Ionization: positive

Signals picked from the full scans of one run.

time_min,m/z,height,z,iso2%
3.25,166.084,2.1e1,-,-
3.26,102.089,2.8e1,-,-
3.26,111.016,2.2e1,-,-
3.27,115.970,1.5e1,-,-
3.29,130.967,4.4e1,-,-
3.29,332.193,2.4e1,-,-
3.30,128.949,3.7e1,-,-
3.30,155.007,2.2e1,-,-
3.31,383.089,2.7e1,-,-
3.31,302.210,1.8e1,-,-
3.34,111.019,3.1e1,-,-
3.34,115.962,1.5e1,-,-
3.35,186.957,2.6e1,-,-
3.35,145.933,1.2e1,-,-
3.35,222.118,1.2e1,-,-
3.37,130.967,4.9e1,-,-
3.38,525.240,2.8e1,-,-
3.38,259.114,1.8e1,-,-
3.39,581.151,4.2e1,-,-
3.39,743.182,1.8e1,1,-
3.39,114.093,1.5e1,-,-
3.41,551.921,4.4e1,-,-
3.41,435.173,2.0e1,-,-
3.41,552.583,1.7e1,-,-
3.42,113.964,6.4e1,-,-
3.42,341.139,2.5e1,-,-
3.42,148.047,1.3e1,-,-
3.42,157.998,1.3e1,-,-
3.43,339.103,2.7e1,-,-
3.45,149.075,1.8e1,-,-
3.46,120.042,1.3e1,-,-
3.48,259.113,2.6e1,-,-
3.49,417.256,1.3e1,-,-
3.53,102.092,3.1e1,-,-
3.53,259.107,1.7e1,-,-
3.54,776.334,1.6e1,-,-
3.55,117.090,3.5e1,-,-
3.55,127.073,3.0e1,-,-
3.55,744.198,1.5e1,-,-
3.56,363.105,2.6e1,-,-
3.56,233.983,2.3e1,-,-
3.56,349.096,1.2e1,-,-
3.57,438.191,5.7e1,-,-
3.59,245.185,3.9e1,-,-
3.59,147.044,2.3e1,-,-
3.60,608.611,5.2e1,-,-
3.60,609.101,3.1e1,-,-
3.60,1795.367,2.3e1,-,-
3.60,338.539,1.7e1,-,-
3.60,595.124,1.5e1,-,-
3.61,603.133,4.3e1,-,-
3.61,634.061,4.2e1,-,-
3.61,681.070,2.4e1,-,-
3.61,636.071,1.4e1,-,-
3.62,427.153,2.6e1,-,-
3.62,130.158,2.4e1,-,-
3.63,438.187,5.6e1,-,-
3.64,186.958,2.6e1,-,-
3.64,110.016,1.2e1,-,-
3.65,128.953,4.0e1,-,-
3.65,727.204,2.7e1,-,-
3.66,468.111,4.5e1,-,-
3.67,565.141,2.6e1,-,-
3.68,452.172,5.1e1,-,-
3.68,450.113,3.8e1,-,-
3.70,147.044,4.6e1,-,-
3.70,366.292,1.4e1,-,-
3.72,155.005,2.5e1,-,-
3.75,420.250,1.7e1,-,-
3.76,128.950,4.4e1,-,-
3.77,245.186,5.7e1,-,-
3.78,925.136,1.4e1,-,-
3.78,725.059,1.2e1,-,-
3.79,603.131,4.5e1,-,-
3.79,338.544,3.5e1,-,-
3.79,318.036,2.0e1,-,-
3.80,1795.364,6.2e1,-,-
3.80,1744.424,5.2e1,-,-
3.80,1794.339,3.4e1,-,-
3.80,1246.205,1.6e1,-,-
3.81,1216.222,6.3e1,-,-
3.81,681.063,5.5e1,-,-
3.81,1217.205,3.1e1,-,-
3.81,405.176,2.2e1,-,-
3.81,610.107,2.0e1,-,-
3.81,924.132,1.6e1,-,-
3.81,1219.194,1.5e1,-,-
3.81,159.108,1.2e1,-,-
3.81,406.166,5.3e1,-,-
3.81,724.060,2.7e1,-,-
3.81,1183.294,2.3e1,-,-
3.81,607.095,1.9e1,-,-
3.81,619.120,1.8e1,-,-
3.82,619.091,2.7e1,-,-
3.82,177.053,1.8e1,-,-
3.82,339.546,1.4e1,-,-
3.84,318.029,2.2e1,-,-
3.85,473.248,3.1e1,-,-
3.86,186.964,1.6e1,-,-
3.86,585.156,3.1e1,-,-
